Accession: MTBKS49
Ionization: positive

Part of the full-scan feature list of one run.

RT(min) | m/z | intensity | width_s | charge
9.78 | 209.187 | 1.2e2 | 23 | -
9.79 | 325.232 | 5.7e1 | 8 | -
9.79 | 182.963 | 5.5e1 | 7 | -
9.79 | 137.963 | 5.1e1 | 27 | -
9.80 | 142.988 | 4.1e1 | 7 | -
9.81 | 158.962 | 3.5e1 | 13 | -
9.82 | 140.951 | 6.3e1 | 10 | -
9.82 | 158.959 | 3.3e1 | 4 | -
9.83 | 316.279 | 3.3e1 | 6 | -
9.85 | 245.880 | 3.7e1 | 4 | -
9.87 | 178.990 | 3.5e1 | 12 | -
9.90 | 149.022 | 6.2e1 | 104 | -
9.91 | 125.965 | 4.1e1 | 26 | -
9.91 | 133.973 | 3.5e1 | 6 | -
9.96 | 318.293 | 8.1e1 | 6 | -
9.98 | 186.979 | 5.5e1 | 3 | -
9.99 | 111.116 | 6.3e1 | 27 | -
9.99 | 135.116 | 4.1e1 | 17 | -
10.00 | 139.987 | 6.2e1 | 32 | -
10.00 | 1045.310 | 4.2e1 | 3 | -
10.01 | 209.188 | 8.8e1 | 7 | 1
10.02 | 1045.544 | 4.9e1 | 9 | -
10.02 | 337.234 | 4.1e1 | 9 | -
10.03 | 367.134 | 3.6e1 | 7 | 2
10.04 | 1041.296 | 5.3e1 | 15 | -
10.05 | 464.674 | 4.8e1 | 6 | 1
10.05 | 113.964 | 3.9e1 | 34 | -
10.05 | 1041.046 | 3.4e1 | 20 | 2
10.06 | 191.177 | 5.3e1 | 17 | -
10.06 | 337.231 | 4.7e1 | 17 | -
10.06 | 928.353 | 4.1e1 | 13 | -
10.06 | 199.168 | 3.8e1 | 11 | -
10.08 | 622.272 | 8.5e1 | 13 | 1
10.09 | 318.296 | 7.3e1 | 15 | -
10.09 | 1045.055 | 5.0e1 | 9 | -
10.09 | 142.989 | 3.6e1 | 14 | -
10.13 | 243.884 | 6.2e1 | 3 | -
10.14 | 1045.298 | 5.2e1 | 19 | -
10.14 | 1041.557 | 3.2e1 | 4 | -
10.15 | 140.995 | 6.0e1 | 7 | -
10.15 | 114.957 | 3.5e1 | 24 | -
10.17 | 182.960 | 6.0e1 | 108 | -
10.18 | 191.178 | 5.0e1 | 14 | -
10.18 | 101.071 | 4.6e1 | 43 | -
10.20 | 415.203 | 4.2e1 | 11 | -
10.21 | 125.963 | 3.4e1 | 8 | -
10.21 | 141.982 | 3.2e1 | 5 | -
10.22 | 135.114 | 3.5e1 | 9 | -
10.23 | 1045.042 | 4.9e1 | 12 | -
10.23 | 137.965 | 4.1e1 | 7 | -
10.24 | 518.318 | 3.6e1 | 9 | -
10.25 | 209.185 | 3.8e1 | 8 | -
10.25 | 367.140 | 3.6e1 | 17 | -
10.25 | 178.040 | 3.3e1 | 5 | -
10.26 | 622.266 | 8.1e1 | 3 | 1
10.27 | 186.978 | 6.0e1 | 37 | -
10.27 | 1045.542 | 4.2e1 | 17 | -
10.29 | 191.180 | 3.5e1 | 5 | -
10.30 | 111.119 | 3.9e1 | 5 | -
10.33 | 113.965 | 3.6e1 | 10 | -
10.33 | 141.957 | 3.3e1 | 20 | -
10.34 | 293.206 | 8.3e1 | 23 | -
10.34 | 316.316 | 7.7e1 | 17 | -
10.34 | 622.275 | 6.1e1 | 6 | -
10.34 | 1045.051 | 3.6e1 | 17 | -
10.38 | 476.274 | 6.1e1 | 7 | 1
10.39 | 133.974 | 4.6e1 | 35 | -
10.40 | 140.993 | 6.9e1 | 3 | -
10.41 | 316.319 | 5.6e1 | 13 | -
10.41 | 154.969 | 4.5e1 | 7 | -
10.42 | 343.223 | 4.0e1 | 15 | -
10.42 | 245.880 | 3.7e1 | 15 | -
10.43 | 621.266 | 7.3e1 | 3 | -
10.45 | 518.317 | 9.6e1 | 6 | 1
10.47 | 140.952 | 6.6e1 | 19 | -
10.48 | 140.988 | 9.8e1 | 5 | -
10.49 | 177.053 | 7.7e1 | 18 | -
10.49 | 245.876 | 3.2e1 | 11 | -
10.49 | 142.990 | 3.5e1 | 11 | -
10.51 | 154.965 | 4.5e1 | 4 | -
10.53 | 622.270 | 5.8e1 | 11 | -
10.53 | 1041.297 | 3.4e1 | 7 | -
10.54 | 243.883 | 8.2e1 | 5 | -
10.56 | 139.987 | 5.9e1 | 31 | -
10.56 | 113.962 | 3.8e1 | 7 | -
10.57 | 476.272 | 4.2e1 | 6 | -
10.58 | 137.964 | 4.5e1 | 22 | -
10.60 | 316.319 | 4.9e1 | 5 | -
10.61 | 141.981 | 3.4e1 | 7 | -
10.64 | 142.986 | 3.7e1 | 5 | -
10.65 | 518.323 | 6.3e1 | 7 | -
10.66 | 182.962 | 5.7e1 | 17 | -
10.66 | 114.956 | 3.5e1 | 21 | -
10.71 | 182.960 | 6.4e1 | 3 | -
10.71 | 133.972 | 4.3e1 | 6 | -
10.72 | 293.206 | 6.1e1 | 6 | -
10.74 | 243.883 | 8.1e1 | 4 | -
10.74 | 186.978 | 5.9e1 | 7 | -
10.75 | 125.964 | 3.6e1 | 21 | -
10.76 | 149.931 | 8.7e1 | 93 | -
10.82 | 141.982 | 3.4e1 | 16 | -
10.82 | 408.261 | 3.4e1 | 6 | -
10.83 | 186.980 | 5.1e1 | 13 | -
10.86 | 245.876 | 4.3e1 | 4 | -
10.91 | 245.875 | 3.5e1 | 3 | -
10.92 | 140.995 | 5.9e1 | 17 | -
10.93 | 111.519 | 6.2e1 | 7 | -
10.95 | 177.053 | 7.1e1 | 35 | -
10.97 | 125.965 | 4.2e1 | 33 | -
10.98 | 142.989 | 3.9e1 | 22 | -
11.01 | 140.995 | 7.4e1 | 9 | -
11.01 | 245.879 | 4.8e1 | 23 | -
11.02 | 133.973 | 4.1e1 | 4 | -
11.03 | 137.964 | 3.6e1 | 45 | -
11.04 | 672.306 | 8.0e1 | 22 | -
11.04 | 353.264 | 3.9e1 | 4 | -
11.04 | 673.285 | 7.8e1 | 9 | -
11.04 | 139.987 | 7.5e1 | 142 | -
11.04 | 391.277 | 3.6e1 | 3 | -
11.05 | 186.978 | 5.6e1 | 16 | -
11.05 | 599.407 | 3.3e1 | 8 | -
11.06 | 140.950 | 5.4e1 | 30 | -
11.09 | 141.983 | 3.5e1 | 13 | -
11.10 | 186.982 | 5.3e1 | 6 | -
11.11 | 353.261 | 3.9e1 | 5 | -
11.12 | 142.988 | 4.0e1 | 6 | -
11.12 | 599.405 | 3.7e1 | 14 | -
11.15 | 140.991 | 8.1e1 | 7 | -
11.15 | 186.979 | 6.9e1 | 19 | -
11.15 | 353.266 | 3.6e1 | 9 | -
11.15 | 529.347 | 3.5e1 | 15 | -
11.17 | 478.287 | 7.3e1 | 21 | 1
11.17 | 527.328 | 3.4e1 | 7 | 1
11.18 | 689.374 | 5.2e1 | 4 | -
11.18 | 521.335 | 4.1e1 | 21 | -
11.20 | 382.149 | 3.3e1 | 11 | 2
11.20 | 520.330 | 1.0e2 | 4 | -
11.22 | 113.014 | 5.9e1 | 5 | 1
11.22 | 457.677 | 3.8e1 | 5 | -
11.24 | 520.333 | 1.1e2 | 24 | -
11.25 | 397.376 | 4.5e1 | 8 | -
11.25 | 447.269 | 3.8e1 | 12 | -
11.29 | 408.256 | 4.3e1 | 12 | -
11.31 | 408.264 | 4.6e1 | 11 | -
11.31 | 142.989 | 3.9e1 | 24 | -
11.32 | 145.954 | 7.8e1 | 331 | -
11.33 | 245.876 | 4.4e1 | 5 | -
11.34 | 182.960 | 8.5e1 | 46 | -
11.34 | 154.966 | 5.1e1 | 53 | -
11.36 | 545.337 | 3.4e1 | 4 | -
11.37 | 527.330 | 4.8e1 | 24 | -
11.37 | 689.385 | 4.3e1 | 4 | -
11.37 | 100.011 | 1.1e2 | 471 | -
11.39 | 529.338 | 3.5e1 | 6 | -
11.39 | 398.163 | 3.5e1 | 6 | -
11.40 | 391.275 | 3.6e1 | 13 | -
11.41 | 140.991 | 8.1e1 | 8 | -
11.42 | 701.306 | 4.8e1 | 23 | -
11.42 | 133.975 | 3.7e1 | 14 | -
11.43 | 457.669 | 3.6e1 | 12 | -
11.44 | 149.023 | 5.2e1 | 34 | -
11.48 | 545.343 | 4.1e1 | 9 | -
11.48 | 672.298 | 3.9e1 | 12 | -
11.49 | 689.386 | 3.5e1 | 7 | -
11.50 | 353.261 | 4.3e1 | 6 | -
11.50 | 615.398 | 3.2e1 | 7 | -
11.51 | 397.377 | 5.5e1 | 15 | -
11.51 | 529.345 | 3.8e1 | 7 | -
11.53 | 245.877 | 5.3e1 | 13 | -
11.53 | 101.507 | 9.3e1 | 430 | -
11.53 | 112.516 | 4.4e1 | 14 | -
11.54 | 140.954 | 6.3e1 | 12 | -
11.56 | 154.964 | 4.6e1 | 4 | -
11.58 | 149.021 | 4.8e1 | 5 | -
11.58 | 583.409 | 3.8e1 | 7 | -
11.59 | 599.403 | 5.1e1 | 15 | -
11.59 | 141.983 | 3.7e1 | 5 | -
11.60 | 243.881 | 9.8e1 | 75 | -
11.61 | 186.978 | 6.2e1 | 15 | -
11.61 | 489.255 | 4.5e1 | 12 | -
11.62 | 599.412 | 4.6e1 | 5 | -
11.62 | 478.286 | 4.1e1 | 10 | -
11.63 | 649.409 | 3.2e1 | 6 | -
11.64 | 142.991 | 3.6e1 | 3 | -
11.64 | 545.339 | 3.4e1 | 4 | -
11.66 | 245.874 | 4.5e1 | 4 | -
11.66 | 599.400 | 4.3e1 | 4 | -
11.70 | 177.053 | 7.6e1 | 58 | -
11.73 | 140.951 | 4.4e1 | 6 | -
11.74 | 243.882 | 1.1e2 | 54 | -
11.75 | 140.990 | 8.8e1 | 9 | -
11.76 | 397.376 | 6.6e1 | 12 | 1
11.76 | 186.982 | 6.0e1 | 14 | -
11.77 | 140.995 | 7.3e1 | 7 | -
11.77 | 154.966 | 5.1e1 | 35 | -
11.79 | 101.009 | 7.6e1 | 363 | -
11.79 | 613.416 | 4.7e1 | 7 | -
11.79 | 142.987 | 3.8e1 | 12 | -
11.80 | 639.285 | 3.4e1 | 7 | -
11.81 | 583.410 | 4.8e1 | 15 | 1
